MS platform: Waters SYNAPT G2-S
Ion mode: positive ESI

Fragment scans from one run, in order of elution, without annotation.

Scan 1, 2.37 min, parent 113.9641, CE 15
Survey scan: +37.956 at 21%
88.125 | 100

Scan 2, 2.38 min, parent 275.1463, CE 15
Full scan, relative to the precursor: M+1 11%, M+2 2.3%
275.147 | 100 / 201.047 | 32 / 195.932 | 6 / 189.055 | 7 / 188.023 | 7 / 177.903 | 11 / 167.915 | 12 / 154.079 | 7 / 151.925 | 9 / 150.916 | 7 / 149.908 | 11 / 137.095 | 7 / 133.912 | 17 / 132.903 | 7 / 120.081 | 10 / 112.913 | 6 / 109.054 | 13 / 93.000 | 8

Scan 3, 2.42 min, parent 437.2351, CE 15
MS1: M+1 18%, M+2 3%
437.235 | 100

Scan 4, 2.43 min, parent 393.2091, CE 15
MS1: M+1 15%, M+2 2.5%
393.209 | 100 / 391.462 | 2 / 341.142 | 1 / 322.177 | 1 / 314.809 | 1 / 254.123 | 1 / 240.082 | 1 / 238.112 | 1 / 238.097 | 1 / 234.096 | 1 / 221.016 | 1 / 217.124 | 1 / 214.063 | 1 / 205.102 | 1 / 204.838 | 1 / 181.165 | 1 / 180.102 | 1 / 174.902 | 1

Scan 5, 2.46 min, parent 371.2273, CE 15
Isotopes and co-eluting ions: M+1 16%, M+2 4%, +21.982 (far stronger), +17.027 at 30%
290.168 | 100 / 285.106 | 59 / 268.104 | 34 / 265.023 | 65 / 257.096 | 78 / 249.055 | 48 / 245.061 | 60 / 244.795 | 36 / 243.089 | 33 / 239.155 | 47 / 200.086 | 58 / 172.089 | 51 / 146.974 | 37 / 143.006 | 57 / 138.066 | 33 / 107.048 | 36 / 106.067 | 54 / 100.971 | 43

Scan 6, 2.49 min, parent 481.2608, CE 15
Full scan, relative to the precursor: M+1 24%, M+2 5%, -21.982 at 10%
481.261 | 100

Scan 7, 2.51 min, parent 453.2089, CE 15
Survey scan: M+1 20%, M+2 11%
453.209 | 100 / 444.442 | 1 / 435.220 | 2 / 389.874 | 1 / 385.253 | 1 / 384.093 | 1 / 376.437 | 1 / 337.071 | 1 / 335.808 | 1 / 304.122 | 1 / 276.963 | 1 / 275.078 | 1 / 270.789 | 1 / 189.046 | 2 / 168.161 | 1 / 162.933 | 1 / 147.093 | 1 / 145.017 | 1

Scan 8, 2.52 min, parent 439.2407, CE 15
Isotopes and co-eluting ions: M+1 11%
439.241 | 40 / 439.155 | 1 / 438.870 | 1 / 438.489 | 1 / 438.239 | 100

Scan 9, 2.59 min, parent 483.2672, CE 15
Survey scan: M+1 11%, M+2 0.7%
483.265 | 100 / 468.728 | 2 / 423.442 | 2 / 383.403 | 2 / 375.818 | 2 / 366.791 | 1 / 364.754 | 2 / 362.822 | 1 / 359.724 | 2 / 357.056 | 1 / 330.199 | 1 / 308.841 | 2 / 235.855 | 2 / 220.142 | 1 / 220.049 | 2 / 145.076 | 1 / 113.033 | 1

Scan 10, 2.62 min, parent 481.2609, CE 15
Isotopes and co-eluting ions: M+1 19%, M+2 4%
481.261 | 100

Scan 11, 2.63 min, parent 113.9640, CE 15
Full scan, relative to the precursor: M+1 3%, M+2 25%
85.794 | 100 / 62.651 | 44 / 57.865 | 44

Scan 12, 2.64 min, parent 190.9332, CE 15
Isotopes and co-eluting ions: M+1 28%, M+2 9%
165.068 | 38 / 163.021 | 46 / 153.913 | 54 / 133.930 | 38 / 132.904 | 87 / 122.063 | 77 / 117.956 | 46 / 113.954 | 100 / 111.960 | 38 / 107.050 | 77 / 93.010 | 50 / 70.920 | 56

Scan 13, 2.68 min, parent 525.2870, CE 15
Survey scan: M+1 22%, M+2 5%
525.287 | 100

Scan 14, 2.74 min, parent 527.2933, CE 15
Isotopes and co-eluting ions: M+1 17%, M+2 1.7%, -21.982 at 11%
527.292 | 100 / 525.290 | 2 / 499.016 | 1 / 433.736 | 1 / 393.768 | 1 / 353.991 | 1 / 327.111 | 1 / 322.109 | 1 / 153.039 | 1 / 110.071 | 1

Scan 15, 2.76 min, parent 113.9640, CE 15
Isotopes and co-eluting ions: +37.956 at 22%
110.934 | 22 / 99.900 | 18 / 95.045 | 50 / 82.093 | 21 / 77.105 | 43 / 72.987 | 100 / 72.983 | 22 / 57.972 | 24

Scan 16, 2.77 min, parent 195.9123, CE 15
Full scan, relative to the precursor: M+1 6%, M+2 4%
167.084 | 48 / 162.876 | 39 / 158.975 | 57 / 139.962 | 54 / 136.932 | 38 / 134.906 | 39 / 120.957 | 100 / 120.942 | 55 / 118.116 | 41 / 115.982 | 29 / 113.965 | 34 / 113.942 | 39 / 112.989 | 39 / 108.965 | 29 / 89.942 | 35 / 74.097 | 82 / 72.936 | 27 / 67.935 | 79

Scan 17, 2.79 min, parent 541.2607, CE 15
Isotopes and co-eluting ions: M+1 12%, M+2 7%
541.260 | 100 / 539.519 | 1 / 524.772 | 1 / 524.218 | 1 / 517.003 | 1 / 500.189 | 1 / 483.263 | 1 / 482.264 | 1 / 458.697 | 1 / 440.686 | 1 / 436.161 | 1 / 259.083 | 1 / 251.074 | 1 / 200.109 | 1 / 187.029 | 1 / 186.140 | 1 / 145.019 | 3 / 100.992 | 1

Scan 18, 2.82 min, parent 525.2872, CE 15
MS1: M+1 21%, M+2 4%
525.287 | 100

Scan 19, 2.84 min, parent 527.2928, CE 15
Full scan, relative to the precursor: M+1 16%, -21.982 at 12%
527.294 | 100 / 467.772 | 27 / 458.546 | 11 / 456.470 | 11 / 448.948 | 12 / 421.233 | 11 / 394.206 | 19 / 382.248 | 13 / 355.954 | 13 / 354.694 | 12 / 339.153 | 13 / 324.787 | 13 / 313.088 | 12 / 305.116 | 12 / 284.756 | 11 / 247.121 | 13 / 145.099 | 11 / 110.073 | 12

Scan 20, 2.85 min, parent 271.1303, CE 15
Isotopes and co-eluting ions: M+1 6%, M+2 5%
233.137 | 37 / 229.863 | 27 / 215.873 | 34 / 211.886 | 36 / 199.150 | 36 / 198.930 | 18 / 188.078 | 19 / 188.035 | 18 / 183.937 | 22 / 156.926 | 18 / 155.857 | 21 / 149.010 | 19 / 132.971 | 29 / 132.905 | 100 / 131.081 | 36 / 121.100 | 54 / 112.990 | 22 / 84.085 | 19

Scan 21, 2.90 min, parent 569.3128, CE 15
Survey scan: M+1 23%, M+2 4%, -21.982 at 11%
569.313 | 100

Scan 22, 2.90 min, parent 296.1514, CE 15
285.248 | 46 / 267.082 | 85 / 265.073 | 45 / 255.883 | 44 / 250.173 | 79 / 228.820 | 44 / 227.947 | 99 / 227.887 | 100 / 224.952 | 66 / 224.147 | 58 / 207.885 | 93 / 171.857 | 56 / 167.075 | 45 / 166.934 | 63 / 166.124 | 63 / 138.879 | 55 / 137.996 | 59 / 134.091 | 58

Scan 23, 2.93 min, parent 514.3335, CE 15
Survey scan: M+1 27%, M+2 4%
514.335 | 100 / 469.189 | 12 / 444.144 | 17 / 437.239 | 13 / 393.213 | 13 / 316.926 | 16 / 273.150 | 13 / 228.170 | 12 / 228.138 | 12 / 227.077 | 11 / 207.013 | 17 / 199.180 | 18 / 187.149 | 15 / 185.104 | 21 / 175.114 | 21 / 156.114 | 11 / 140.069 | 11 / 86.097 | 26

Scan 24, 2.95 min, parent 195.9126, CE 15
181.053 | 37 / 178.077 | 25 / 160.987 | 18 / 139.961 | 40 / 139.064 | 58 / 138.963 | 20 / 136.049 | 60 / 128.124 | 24 / 128.012 | 78 / 127.013 | 24 / 122.945 | 37 / 107.052 | 44 / 101.905 | 56 / 95.091 | 23 / 87.060 | 21 / 75.010 | 23 / 70.960 | 100 / 52.083 | 20

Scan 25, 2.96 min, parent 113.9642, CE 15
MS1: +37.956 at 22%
71.584 | 100

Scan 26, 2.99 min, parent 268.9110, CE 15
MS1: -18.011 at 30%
224.884 | 92 / 215.854 | 40 / 209.876 | 38 / 201.868 | 42 / 195.871 | 67 / 192.870 | 42 / 185.886 | 42 / 185.063 | 50 / 182.092 | 61 / 171.015 | 53 / 166.933 | 69 / 155.858 | 66 / 153.913 | 37 / 137.962 | 50 / 136.967 | 42 / 123.986 | 100 / 112.956 | 43 / 95.965 | 43

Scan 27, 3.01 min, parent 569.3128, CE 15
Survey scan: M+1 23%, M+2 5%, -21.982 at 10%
569.313 | 100

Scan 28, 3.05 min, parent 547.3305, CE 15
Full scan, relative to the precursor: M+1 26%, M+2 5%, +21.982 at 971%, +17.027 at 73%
530.716 | 57 / 518.177 | 55 / 512.119 | 75 / 470.726 | 62 / 440.433 | 55 / 402.743 | 87 / 400.768 | 83 / 384.737 | 56 / 291.095 | 100 / 289.796 | 64 / 258.958 | 74 / 255.102 | 57 / 243.790 | 81 / 235.103 | 98 / 196.891 | 57 / 195.027 | 75 / 166.005 | 57 / 146.079 | 62

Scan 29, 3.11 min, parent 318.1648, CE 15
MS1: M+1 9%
303.075 | 38 / 280.693 | 36 / 254.025 | 38 / 226.213 | 33 / 215.871 | 51 / 215.824 | 36 / 214.827 | 44 / 209.871 | 100 / 186.971 | 44 / 186.903 | 51 / 181.856 | 33 / 169.893 | 58 / 162.079 | 44 / 121.067 | 44 / 115.056 | 84 / 107.869 | 45 / 99.044 | 31 / 84.080 | 47

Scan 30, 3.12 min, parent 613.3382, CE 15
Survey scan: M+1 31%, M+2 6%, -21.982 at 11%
613.339 | 100

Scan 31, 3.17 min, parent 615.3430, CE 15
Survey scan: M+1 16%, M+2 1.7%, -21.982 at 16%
615.344 | 100 / 613.340 | 2 / 600.405 | 2 / 589.502 | 2 / 585.143 | 2 / 533.437 | 2 / 525.258 | 2 / 397.811 | 2 / 390.168 | 1

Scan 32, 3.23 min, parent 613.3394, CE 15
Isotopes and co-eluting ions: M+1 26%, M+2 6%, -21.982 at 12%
613.339 | 100

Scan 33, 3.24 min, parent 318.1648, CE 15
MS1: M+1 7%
318.167 | 100 / 302.849 | 24 / 288.231 | 31 / 275.967 | 46 / 239.852 | 26 / 220.116 | 24 / 216.824 | 49 / 201.057 | 42 / 199.860 | 33 / 199.050 | 33 / 186.877 | 29 / 181.020 | 49 / 165.051 | 29 / 153.866 | 24 / 129.041 | 37 / 123.118 | 44 / 118.925 | 35 / 116.051 | 37

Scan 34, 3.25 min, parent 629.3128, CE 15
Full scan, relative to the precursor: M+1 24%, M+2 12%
629.312 | 100 / 570.322 | 4 / 570.312 | 5 / 569.948 | 6 / 531.690 | 4 / 519.957 | 4 / 519.280 | 3 / 499.280 | 3 / 494.798 | 3 / 491.369 | 3 / 456.026 | 3 / 455.021 | 3 / 442.886 | 3 / 441.374 | 4 / 406.672 | 3 / 395.120 | 4 / 246.838 | 3 / 185.099 | 3

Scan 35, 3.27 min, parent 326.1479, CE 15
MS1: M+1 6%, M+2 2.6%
322.811 | 3 / 293.848 | 3 / 248.845 | 3 / 247.893 | 6 / 245.891 | 12 / 229.884 | 8 / 227.885 | 46 / 227.878 | 10 / 226.900 | 8 / 225.893 | 5 / 210.875 | 9 / 209.874 | 100 / 207.879 | 8 / 192.870 | 7 / 171.095 | 5 / 169.867 | 3 / 140.997 | 3 / 109.066 | 3

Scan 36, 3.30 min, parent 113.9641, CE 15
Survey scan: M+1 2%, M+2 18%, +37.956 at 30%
98.430 | 100 / 69.981 | 56

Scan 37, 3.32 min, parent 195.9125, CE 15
177.897 | 63 / 150.913 | 29 / 150.030 | 31 / 138.966 | 27 / 128.904 | 35 / 126.894 | 80 / 120.956 | 100 / 113.967 | 57 / 91.052 | 82 / 72.937 | 69

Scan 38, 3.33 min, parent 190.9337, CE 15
176.140 | 17 / 163.035 | 25 / 147.087 | 33 / 138.911 | 54 / 135.041 | 19 / 132.901 | 40 / 132.870 | 42 / 107.053 | 35 / 107.048 | 100 / 104.958 | 25

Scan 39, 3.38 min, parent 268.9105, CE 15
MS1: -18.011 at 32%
261.933 | 70 / 229.868 | 74 / 212.876 | 50 / 211.152 | 100 / 209.877 | 58 / 198.932 | 50 / 192.874 | 94 / 188.035 | 92 / 186.888 | 52 / 177.783 | 50 / 155.861 | 75 / 154.046 | 66 / 149.101 | 74 / 148.922 | 78 / 148.119 | 68 / 145.075 | 74 / 138.879 | 54 / 136.876 | 58

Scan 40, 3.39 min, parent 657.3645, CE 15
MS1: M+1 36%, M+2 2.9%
657.364 | 100

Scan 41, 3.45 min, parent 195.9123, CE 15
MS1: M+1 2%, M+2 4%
182.091 | 36 / 165.071 | 38 / 151.053 | 58 / 151.039 | 60 / 138.966 | 38 / 132.947 | 44 / 132.904 | 55 / 127.990 | 29 / 121.949 | 67 / 116.932 | 76 / 114.960 | 53 / 113.965 | 100 / 105.070 | 62 / 102.033 | 58 / 97.953 | 47 / 84.960 | 43 / 77.041 | 53

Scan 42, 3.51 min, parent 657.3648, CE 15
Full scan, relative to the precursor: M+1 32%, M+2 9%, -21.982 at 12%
657.365 | 100

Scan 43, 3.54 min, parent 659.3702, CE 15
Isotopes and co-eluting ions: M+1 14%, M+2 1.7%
659.371 | 100 / 606.384 | 5 / 605.859 | 5 / 590.086 | 3 / 589.194 | 3 / 581.301 | 6 / 578.104 | 29 / 577.633 | 4 / 577.022 | 7 / 570.553 | 3 / 550.268 | 4 / 465.932 | 6 / 463.108 | 6 / 440.659 | 3 / 434.805 | 3 / 308.055 | 3 / 289.757 | 5 / 72.082 | 3

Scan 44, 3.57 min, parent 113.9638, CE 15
106.967 | 71 / 102.269 | 100 / 95.326 | 49 / 87.496 | 58

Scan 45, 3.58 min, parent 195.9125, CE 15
189.118 | 21 / 182.033 | 22 / 180.034 | 53 / 179.134 | 32 / 177.049 | 18 / 177.043 | 33 / 156.972 | 38 / 148.063 | 37 / 143.141 | 23 / 133.077 | 100 / 132.067 | 90 / 131.060 | 71 / 122.949 | 50 / 117.933 | 19 / 110.977 | 23 / 96.958 | 20 / 89.966 | 22 / 72.936 | 39

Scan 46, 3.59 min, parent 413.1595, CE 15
413.159 | 100 / 368.013 | 64 / 365.765 | 58 / 354.776 | 37 / 353.768 | 40 / 332.795 | 38 / 319.811 | 58 / 276.790 | 37 / 267.848 | 52 / 258.753 | 51 / 249.831 | 45 / 232.853 | 58 / 222.952 | 40 / 217.863 | 55 / 211.105 | 38 / 205.968 | 45 / 200.053 | 34 / 132.903 | 75

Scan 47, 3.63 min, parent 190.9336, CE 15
180.035 | 31 / 174.009 | 40 / 163.060 | 40 / 147.861 | 31 / 135.099 | 56 / 135.048 | 51 / 133.079 | 58 / 132.067 | 56 / 131.088 | 60 / 131.060 | 33 / 129.066 | 53 / 120.045 | 100 / 107.050 | 51 / 100.933 | 42

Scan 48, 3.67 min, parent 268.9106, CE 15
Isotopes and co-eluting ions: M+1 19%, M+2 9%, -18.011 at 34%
228.892 | 46 / 212.874 | 48 / 211.887 | 52 / 210.882 | 52 / 207.069 | 44 / 203.022 | 69 / 198.927 | 69 / 193.983 | 60 / 185.987 | 62 / 185.887 | 87 / 174.907 | 52 / 171.855 | 48 / 148.921 | 83 / 132.904 | 100 / 131.060 | 63 / 82.932 | 46 / 72.939 | 50 / 55.936 | 42

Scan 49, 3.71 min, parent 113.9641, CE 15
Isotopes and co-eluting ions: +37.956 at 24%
101.002 | 100

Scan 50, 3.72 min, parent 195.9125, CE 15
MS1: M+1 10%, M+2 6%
169.877 | 28 / 169.086 | 32 / 156.041 | 28 / 150.986 | 22 / 140.956 | 38 / 140.921 | 41 / 138.952 | 29 / 132.901 | 25 / 120.957 | 100 / 117.936 | 28 / 115.964 | 43 / 113.963 | 46 / 107.050 | 51 / 90.947 | 22

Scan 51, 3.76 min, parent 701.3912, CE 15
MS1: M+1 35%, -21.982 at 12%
701.391 | 100

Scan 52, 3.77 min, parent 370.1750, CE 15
313.948 | 74 / 304.132 | 81 / 293.786 | 76 / 290.856 | 60 / 287.847 | 48 / 274.119 | 55 / 269.955 | 53 / 260.223 | 65 / 255.044 | 94 / 235.078 | 61 / 233.067 | 56 / 227.129 | 76 / 216.235 | 100 / 216.028 | 61 / 189.046 | 94 / 145.017 | 92 / 143.090 | 81 / 118.017 | 55

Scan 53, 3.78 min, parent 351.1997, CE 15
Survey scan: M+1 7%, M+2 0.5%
313.942 | 59 / 313.801 | 56 / 295.936 | 94 / 295.823 | 54 / 294.930 | 44 / 294.344 | 48 / 281.770 | 59 / 277.923 | 60 / 251.952 | 44 / 248.820 | 48 / 234.106 | 43 / 233.838 | 62 / 218.824 | 46 / 204.834 | 65 / 171.862 | 57 / 132.091 | 54 / 117.068 | 62 / 84.962 | 100

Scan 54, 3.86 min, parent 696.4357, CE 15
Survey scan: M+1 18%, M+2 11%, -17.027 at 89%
696.431 | 91 / 681.415 | 18 / 680.432 | 50 / 680.412 | 42 / 679.427 | 25 / 679.409 | 100 / 635.376 | 21 / 591.367 | 23 / 485.106 | 24 / 460.424 | 26 / 435.174 | 18 / 366.664 | 19 / 364.813 | 25 / 271.942 | 18 / 223.159 | 27 / 221.135 | 18 / 177.110 | 38 / 133.086 | 69

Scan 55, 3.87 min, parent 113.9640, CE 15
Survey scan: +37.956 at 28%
100.998 | 100

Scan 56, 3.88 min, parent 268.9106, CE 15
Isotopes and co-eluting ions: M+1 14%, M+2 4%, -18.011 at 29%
225.105 | 44 / 210.930 | 41 / 210.881 | 58 / 203.895 | 41 / 194.954 | 41 / 173.870 | 73 / 170.943 | 55 / 165.842 | 38 / 155.864 | 38 / 155.087 | 44 / 153.867 | 100 / 151.922 | 37 / 149.911 | 88 / 149.903 | 41 / 141.025 | 48 / 127.865 | 61 / 84.960 | 61 / 81.069 | 78

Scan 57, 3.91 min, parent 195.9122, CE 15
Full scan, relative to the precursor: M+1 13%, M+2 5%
159.117 | 45 / 159.026 | 40 / 156.979 | 25 / 155.087 | 58 / 138.966 | 98 / 128.063 | 67 / 120.955 | 89 / 117.932 | 27 / 115.978 | 75 / 114.937 | 27 / 113.963 | 100 / 107.948 | 25 / 107.050 | 42 / 104.062 | 45 / 90.947 | 58 / 65.038 | 47

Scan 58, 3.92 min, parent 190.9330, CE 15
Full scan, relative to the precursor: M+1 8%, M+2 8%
180.095 | 62 / 146.077 | 58 / 132.903 | 100 / 131.085 | 64 / 107.049 | 42 / 101.939 | 55 / 97.935 | 57 / 91.052 | 37 / 90.905 | 36

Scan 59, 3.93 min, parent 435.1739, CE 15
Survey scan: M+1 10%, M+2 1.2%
419.123 | 59 / 404.302 | 66 / 346.977 | 54 / 345.080 | 53 / 341.763 | 58 / 333.781 | 71 / 332.820 | 51 / 329.818 | 93 / 319.171 | 56 / 316.285 | 75 / 291.778 | 49 / 287.754 | 97 / 285.824 | 58 / 281.796 | 59 / 268.210 | 53 / 261.128 | 47 / 251.814 | 100 / 249.835 | 63

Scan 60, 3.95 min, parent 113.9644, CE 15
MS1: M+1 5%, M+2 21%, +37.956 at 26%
103.848 | 37 / 98.876 | 100 / 94.049 | 45 / 86.083 | 73 / 76.039 | 43 / 75.002 | 47 / 72.017 | 55 / 63.886 | 39

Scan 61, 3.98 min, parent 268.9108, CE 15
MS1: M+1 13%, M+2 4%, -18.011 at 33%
228.892 | 57 / 224.099 | 38 / 212.921 | 40 / 210.880 | 100 / 208.949 | 40 / 188.878 | 31 / 182.937 | 26 / 180.920 | 44 / 171.853 | 33 / 170.920 | 48 / 156.889 | 49 / 155.862 | 36 / 149.905 | 28 / 139.886 | 36 / 139.862 | 25 / 123.909 | 35 / 103.955 | 33 / 97.980 | 61

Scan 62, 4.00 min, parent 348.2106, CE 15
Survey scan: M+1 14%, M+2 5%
316.093 | 30 / 274.842 | 19 / 273.855 | 27 / 267.834 | 49 / 260.832 | 37 / 253.038 | 22 / 241.982 | 27 / 241.858 | 27 / 240.943 | 15 / 228.061 | 16 / 227.887 | 18 / 221.992 | 30 / 210.825 | 20 / 204.834 | 100 / 195.825 | 20 / 166.932 | 15 / 115.959 | 15 / 105.071 | 17

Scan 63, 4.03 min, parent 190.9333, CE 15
183.778 | 28 / 180.781 | 34 / 150.144 | 25 / 148.075 | 37 / 136.039 | 27 / 135.045 | 56 / 133.074 | 24 / 132.902 | 100 / 107.918 | 30 / 104.958 | 42 / 99.956 | 34 / 99.039 | 40 / 93.053 | 30 / 82.110 | 21 / 77.041 | 24 / 75.014 | 37 / 58.057 | 22 / 55.978 | 44

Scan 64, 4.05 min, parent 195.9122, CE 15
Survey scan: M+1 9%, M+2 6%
156.960 | 28 / 138.966 | 100 / 138.952 | 63 / 132.904 | 40 / 127.904 | 41 / 126.126 | 31 / 120.952 | 51 / 115.964 | 44 / 113.964 | 55 / 113.870 | 27 / 110.129 | 20 / 89.941 | 59 / 72.987 | 35

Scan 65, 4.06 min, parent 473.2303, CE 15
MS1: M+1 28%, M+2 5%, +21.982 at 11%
457.112 | 22 / 443.100 | 15 / 413.494 | 28 / 401.057 | 16 / 393.759 | 16 / 389.845 | 20 / 377.768 | 20 / 360.259 | 17 / 291.000 | 24 / 288.762 | 22 / 275.992 | 21 / 235.090 | 18 / 224.823 | 24 / 191.065 | 89 / 169.063 | 20 / 165.049 | 19 / 163.033 | 100 / 133.074 | 19

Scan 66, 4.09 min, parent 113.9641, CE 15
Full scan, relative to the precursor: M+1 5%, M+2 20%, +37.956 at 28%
104.060 | 31 / 97.127 | 34 / 87.990 | 56 / 83.932 | 56 / 81.000 | 44 / 80.092 | 72 / 65.937 | 88 / 57.978 | 88 / 56.996 | 40 / 54.083 | 100

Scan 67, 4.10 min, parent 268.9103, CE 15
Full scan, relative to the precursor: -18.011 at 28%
253.861 | 53 / 214.237 | 32 / 212.979 | 37 / 210.049 | 33 / 199.867 | 40 / 192.870 | 77 / 190.872 | 63 / 175.920 | 37 / 173.868 | 43 / 167.872 | 44 / 167.201 | 43 / 166.935 | 41 / 155.859 | 100 / 149.925 | 53 / 140.884 | 31 / 139.866 | 31 / 138.877 | 35 / 116.945 | 41

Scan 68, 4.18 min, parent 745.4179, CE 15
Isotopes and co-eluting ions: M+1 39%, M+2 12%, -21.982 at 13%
745.417 | 100 / 79.011 | 2

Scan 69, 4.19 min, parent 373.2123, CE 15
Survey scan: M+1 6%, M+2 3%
332.002 | 26 / 326.211 | 100 / 298.017 | 39 / 281.312 | 44 / 280.811 | 47 / 275.800 | 25 / 267.852 | 29 / 256.864 | 37 / 250.841 | 43 / 249.832 | 59 / 249.285 | 26 / 242.808 | 29 / 222.049 | 34 / 195.914 | 48 / 190.880 | 76 / 147.117 | 47 / 145.103 | 26 / 105.067 | 46

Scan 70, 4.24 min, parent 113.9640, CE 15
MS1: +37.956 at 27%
68.891 | 100 / 54.252 | 35

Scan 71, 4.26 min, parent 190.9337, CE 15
183.068 | 30 / 161.073 | 60 / 156.023 | 64 / 153.914 | 49 / 135.044 | 100 / 133.014 | 51 / 132.904 | 89 / 130.064 | 58 / 128.062 | 53 / 113.964 | 57 / 107.050 | 56 / 103.956 | 36 / 88.964 | 36 / 70.940 | 34

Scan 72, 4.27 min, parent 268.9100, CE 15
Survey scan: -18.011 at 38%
228.891 | 100 / 212.874 | 39 / 212.106 | 36 / 211.089 | 30 / 196.111 | 22 / 196.098 | 25 / 191.920 | 33 / 184.940 | 33 / 183.851 | 75 / 180.090 | 36 / 172.866 | 34 / 172.093 | 42 / 166.935 | 33 / 156.887 | 34 / 150.918 | 28 / 132.903 | 62 / 102.032 | 22 / 97.966 | 33

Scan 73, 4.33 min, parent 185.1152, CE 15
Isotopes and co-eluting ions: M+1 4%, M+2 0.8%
179.617 | 40 / 159.350 | 25 / 148.918 | 74 / 136.885 | 33 / 102.957 | 100

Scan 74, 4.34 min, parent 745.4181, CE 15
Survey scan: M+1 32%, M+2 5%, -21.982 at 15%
745.426 | 99 / 745.414 | 100 / 677.371 | 29 / 648.891 | 28 / 630.610 | 36 / 590.695 | 26 / 581.498 | 46 / 580.969 | 33 / 564.312 | 37 / 521.090 | 43 / 519.338 | 23 / 451.227 | 34 / 421.711 | 32 / 378.181 | 39 / 348.004 | 26 / 347.708 | 28 / 140.070 | 34 / 86.097 | 52
